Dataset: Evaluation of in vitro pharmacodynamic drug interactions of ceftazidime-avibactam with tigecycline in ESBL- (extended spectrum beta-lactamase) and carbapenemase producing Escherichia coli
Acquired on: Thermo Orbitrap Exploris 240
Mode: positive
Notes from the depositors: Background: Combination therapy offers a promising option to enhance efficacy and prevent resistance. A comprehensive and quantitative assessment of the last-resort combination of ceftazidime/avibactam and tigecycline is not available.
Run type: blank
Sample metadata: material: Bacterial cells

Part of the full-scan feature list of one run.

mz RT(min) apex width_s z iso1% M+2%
228.4165 6.76 7.0e4 10 - - -
176.1109 6.76 3.3e4 17 - - -
228.1956 6.76 3.3e4 41 - - -
106.0861 6.77 7.0e5 6 - - -
98.0599 6.77 1.6e5 18 - - -
106.0497 6.79 5.0e5 17 - - -
376.2552 6.79 1.9e5 88 - - -
314.2071 6.79 5.3e4 37 - - -
152.0705 6.79 4.4e4 37 - - -
180.0766 6.79 3.6e4 39 - - -
263.1423 6.82 7.2e4 170 - - -
228.4186 6.82 5.0e4 6 - - -
494.8111 6.82 3.3e4 23 - - -
284.1966 6.83 3.6e4 25 - - -
258.1450 6.85 3.4e4 8 - - -
74.0963 6.86 6.8e5 17 - - -
266.1576 6.86 4.0e4 21 - - -
250.1183 6.86 3.6e4 15 - - -
164.1279 6.88 4.5e4 44 - - -
122.0631 6.88 3.8e4 44 - - -
220.1332 6.89 4.3e4 102 - - -
259.1110 6.89 3.9e4 84 - - -
218.1498 6.89 3.4e4 20 - - -
106.0497 6.91 4.4e5 10 - - -
116.0880 6.91 5.4e4 10 - - -
243.0796 6.91 3.6e4 8 - - -
122.0998 6.91 3.4e4 21 - - -
370.2698 6.93 4.0e4 17 - - -
581.5720 6.93 3.8e4 47 - - -
99.0915 6.94 5.1e4 82 - - -
253.1544 6.94 4.6e4 43 - - -
122.0828 6.96 2.0e5 5 - - -
122.0839 6.96 1.1e5 6 - - -
238.1548 6.96 5.1e4 17 - - -
444.2638 6.96 4.6e4 25 - - -
142.0973 6.96 3.9e4 19 - - -
152.0817 6.96 3.2e4 39 - - -
159.1239 6.96 3.2e4 10 - - -
512.4152 6.97 4.1e4 45 - - -
188.0704 6.97 3.4e4 43 - - -
74.0963 6.99 6.4e5 6 - - -
84.0806 6.99 2.6e5 6 - - -
151.0963 6.99 4.1e4 24 - - -
179.0926 6.99 4.0e4 66 - - -
140.0704 6.99 3.6e4 24 - - -
112.1120 6.99 3.6e4 27 - - -
132.0654 7.00 1.6e6 14 - - -
195.1226 7.00 7.5e4 57 - - -
377.2586 7.00 4.3e4 32 - - -
141.0657 7.00 3.3e4 14 - - -
139.1228 7.02 3.6e4 54 - - -
283.1751 7.02 3.4e4 26 - - -
280.1734 7.02 3.4e4 39 - - -
106.0497 7.03 4.5e5 6 - - -
166.0531 7.03 4.3e4 106 - - -
70.0657 7.05 6.8e4 5 - - -
170.1287 7.05 3.9e4 35 - - -
294.1808 7.05 3.5e4 15 - - -
98.0599 7.08 1.9e5 25 - - -
292.1655 7.08 4.0e4 41 - - -
74.0599 7.09 7.1e5 31 1 5 -
84.0806 7.09 2.8e5 7 - - -
610.6238 7.09 3.8e4 23 - - -
135.0274 7.11 3.9e4 75 - - -
144.9820 7.11 3.8e4 9 - - -
132.1048 7.13 4.4e4 13 - - -
234.1527 7.13 4.2e4 44 - - -
61.0105 7.13 3.8e4 12 - - -
319.2012 7.14 3.5e4 18 - - -
125.1071 7.16 4.0e4 99 - - -
160.1807 7.16 3.6e4 51 - - -
195.1227 7.17 6.2e4 19 - - -
259.1074 7.17 3.7e4 45 - - -
102.0912 7.17 3.4e4 17 - - -
117.0739 7.19 1.1e6 5 - - -
303.2137 7.19 4.2e5 84 1 16 -
122.0826 7.19 2.5e5 5 - - -
204.2263 7.19 8.0e4 12 - - -
122.0847 7.19 8.0e4 6 - - -
119.1177 7.19 5.7e4 51 - - -
132.1050 7.19 4.8e4 33 - - -
146.1650 7.20 1.4e5 73 - - -
325.1953 7.20 4.7e4 74 - - -
214.1184 7.20 4.6e4 95 - - -
457.2767 7.20 4.5e4 37 - - -
298.1760 7.20 3.3e4 18 - - -
207.0875 7.20 3.3e4 15 - - -
291.0972 7.20 3.2e4 39 - - -
182.0922 7.22 1.1e5 26 - - -
129.1385 7.22 5.9e4 15 - - -
132.0984 7.23 5.4e4 43 - - -
116.0765 7.23 3.5e4 14 - - -
297.1893 7.25 1.5e5 23 - - -
331.2197 7.25 1.0e5 31 - - -
224.1280 7.25 6.5e4 22 - - -
157.1334 7.25 5.5e4 67 - - -
225.1596 7.25 4.3e4 30 - - -
89.0708 7.25 3.9e4 32 - - -
367.2015 7.26 3.7e4 7 - - -
186.1235 7.26 3.7e4 31 - - -
